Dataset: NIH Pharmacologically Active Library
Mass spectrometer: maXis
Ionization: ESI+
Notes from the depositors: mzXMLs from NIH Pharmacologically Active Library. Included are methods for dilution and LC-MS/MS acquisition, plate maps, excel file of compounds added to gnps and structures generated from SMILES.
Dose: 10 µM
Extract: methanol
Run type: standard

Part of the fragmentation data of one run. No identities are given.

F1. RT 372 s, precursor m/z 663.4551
(439.2045 1.00) (495.2657 0.91) (383.1388 0.62) (327.0780 0.53) (496.2664 0.28) (551.3256 0.27) (440.2076 0.20) (552.3342 0.18) (384.1435 0.15) (328.0772 0.11)

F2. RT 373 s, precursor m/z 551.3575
(551.3547 1.00) (465.2423 0.19) (199.0913 0.15) (287.1395 0.15) (199.1537 0.11) (305.1483 0.10) (200.0958 0.10) (454.9492 0.09) (338.1077 0.09) (474.9295 0.09)

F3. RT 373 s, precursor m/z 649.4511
(649.4548 1.00) (323.8638 0.09) (458.0706 0.09) (231.1602 0.09) (412.1816 0.09) (336.9595 0.07) (566.1406 0.07) (456.8318 0.07) (128.9597 0.07) (417.1341 0.07)

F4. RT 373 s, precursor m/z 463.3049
(463.3072 1.00) (156.0748 0.15) (199.0919 0.14) (310.9609 0.13) (252.0686 0.13) (394.2463 0.13) (111.0418 0.12) (171.0610 0.12) (182.0854 0.12) (356.2177 0.12)

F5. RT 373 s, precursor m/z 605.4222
(605.4227 1.00) (315.1917 0.31) (488.4090 0.09) (292.1512 0.07) (284.0437 0.07) (322.8724 0.07) (215.1373 0.07) (506.8065 0.07) (375.1934 0.07) (224.0650 0.06)

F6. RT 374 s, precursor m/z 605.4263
(605.4197 1.00) (315.1958 0.13) (573.1991 0.10) (311.2977 0.10) (302.1965 0.09) (333.2104 0.08) (390.0289 0.08) (536.4867 0.08) (493.7852 0.07) (309.2014 0.07)

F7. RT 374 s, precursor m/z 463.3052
(463.3038 1.00) (337.1708 0.25) (377.1947 0.24) (433.2039 0.23) (191.1026 0.22) (413.0060 0.19) (186.0981 0.19) (247.1787 0.18) (242.9755 0.17) (53.9025 0.17)

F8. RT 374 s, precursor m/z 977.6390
(685.4341 1.00) (686.4353 0.68) (703.4576 0.18) (687.4525 0.12) (356.8000 0.11) (668.7401 0.11) (352.0003 0.11) (675.3185 0.11) (315.1866 0.10) (685.7962 0.10)

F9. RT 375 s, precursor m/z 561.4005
(561.3943 1.00) (448.0303 0.09) (553.3513 0.07) (377.4594 0.07) (251.0898 0.06) (248.1653 0.06) (288.9112 0.06) (537.4737 0.06) (460.2324 0.06) (239.1838 0.05)

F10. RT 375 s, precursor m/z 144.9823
(131.9649 1.00) (85.6292 0.34) (105.9526 0.25)

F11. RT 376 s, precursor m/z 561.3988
(561.3915 1.00) (242.2130 0.09) (200.1154 0.09) (402.1415 0.08) (261.1803 0.08) (272.9670 0.08) (285.3331 0.08) (226.9580 0.07) (537.9954 0.07) (325.0108 0.07)

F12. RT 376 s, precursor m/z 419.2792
(419.2770 1.00) (200.1097 0.28) (183.1019 0.27) (260.0529 0.27) (301.1733 0.26) (186.0929 0.25) (141.0583 0.25) (145.0958 0.23) (191.1494 0.22) (149.0275 0.22)

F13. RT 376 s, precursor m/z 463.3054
(463.3026 1.00) (417.0689 0.33) (189.0365 0.26) (381.0720 0.25) (296.1619 0.24) (373.2104 0.24) (156.0822 0.23) (301.3011 0.23) (311.0942 0.23) (397.1560 0.22)

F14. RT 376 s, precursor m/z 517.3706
(517.3721 1.00) (456.1002 0.16) (161.0292 0.14) (199.2407 0.14) (195.9952 0.13) (123.0817 0.13) (145.0670 0.13) (491.1573 0.12) (288.6948 0.12) (273.1479 0.12)

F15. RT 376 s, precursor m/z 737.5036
(737.5034 1.00) (393.6575 0.41) (331.8494 0.39) (375.2510 0.34) (164.0742 0.33) (327.0793 0.33) (431.2675 0.32) (153.0585 0.31) (346.2660 0.31) (263.2010 0.30)

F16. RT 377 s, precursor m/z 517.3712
(517.3676 1.00) (345.7778 0.21) (363.0914 0.18) (198.2393 0.17) (433.1301 0.17) (154.9977 0.17) (459.6954 0.17) (281.1933 0.16) (326.9734 0.16) (410.8053 0.16)

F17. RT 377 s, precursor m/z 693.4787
(693.4732 1.00) (371.1654 0.24) (132.9776 0.15) (395.8805 0.15) (325.2302 0.14) (162.1933 0.14) (596.4026 0.14) (343.8006 0.11) (690.4231 0.11) (296.8718 0.11)

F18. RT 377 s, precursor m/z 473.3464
(473.3438 1.00) (299.1325 0.13) (186.0848 0.12) (156.0750 0.12) (147.1177 0.12) (306.9731 0.11) (385.2255 0.11) (314.0151 0.11) (326.8978 0.10) (363.8389 0.10)

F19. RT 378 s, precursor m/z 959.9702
(685.4363 1.00) (301.1318 0.33) (686.4391 0.29) (562.2881 0.27) (687.4402 0.24) (444.8686 0.22) (663.4504 0.20) (123.9423 0.19) (684.4532 0.18) (439.1945 0.17)

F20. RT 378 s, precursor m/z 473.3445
(473.3418 1.00) (393.2435 0.14) (430.2684 0.14) (254.8445 0.13) (68.9638 0.13) (208.9158 0.12) (97.9973 0.12) (194.0000 0.12) (322.2114 0.12) (204.1308 0.12)

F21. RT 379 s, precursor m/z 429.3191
(429.3183 1.00) (321.2047 0.48) (160.0509 0.33) (123.1150 0.29) (311.3053 0.29) (77.9738 0.29) (145.0481 0.29) (171.0742 0.29) (331.3679 0.29) (329.1940 0.27)

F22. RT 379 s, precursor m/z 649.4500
(649.4453 1.00) (241.0099 0.13) (59.9969 0.12) (259.2351 0.12) (288.0125 0.12) (314.0997 0.11) (447.1720 0.11) (377.1508 0.11) (463.9468 0.10) (375.2592 0.10)

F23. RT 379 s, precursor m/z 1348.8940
(685.4322 1.00) (686.4366 0.45) (687.4404 0.10) (684.5574 0.04) (688.4408 0.04) (563.3505 0.03) (688.1552 0.03) (205.0190 0.03) (601.1900 0.03) (634.1953 0.03)

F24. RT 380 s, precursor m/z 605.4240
(605.4234 1.00) (365.1572 0.17) (313.2008 0.16) (211.1310 0.14) (296.1690 0.14) (368.3551 0.14) (332.0593 0.14) (230.8185 0.14) (240.8739 0.14) (262.1432 0.14)

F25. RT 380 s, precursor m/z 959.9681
(685.4338 1.00) (686.4338 0.40) (551.3172 0.21) (626.2259 0.21) (294.9373 0.18) (336.8538 0.17) (571.0195 0.17) (687.4355 0.17) (499.5475 0.16) (290.1510 0.16)

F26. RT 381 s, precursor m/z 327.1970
(115.0567 1.00) (225.1270 0.81) (131.0876 0.76) (169.0910 0.70) (81.9242 0.61) (213.1270 0.60) (173.1054 0.55) (324.2724 0.54) (158.0754 0.53) (228.1652 0.53)

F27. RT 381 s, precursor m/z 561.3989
(561.3953 1.00) (117.0931 0.15) (320.2280 0.14) (214.1551 0.14) (558.3493 0.14) (341.2368 0.13) (521.5688 0.13) (282.2086 0.12) (497.8452 0.11) (209.1114 0.11)

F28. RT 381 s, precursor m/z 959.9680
(685.4317 1.00) (301.1471 0.34) (297.2459 0.30) (686.4377 0.26) (725.0322 0.20) (687.4607 0.19) (682.4601 0.18) (754.9874 0.18) (312.9156 0.16) (323.1838 0.16)

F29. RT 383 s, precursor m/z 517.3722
(517.3720 1.00) (95.9627 0.14) (478.7060 0.12) (140.1686 0.12) (292.0456 0.12) (268.9864 0.12) (329.3020 0.11) (91.0554 0.10) (293.1794 0.10) (102.0939 0.10)

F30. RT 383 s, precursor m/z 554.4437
(340.3214 1.00) (283.2614 0.74) (102.0893 0.27) (123.1156 0.26) (121.1068 0.19) (301.1423 0.18) (139.8883 0.16) (95.0816 0.14) (354.8591 0.14) (185.1355 0.14)
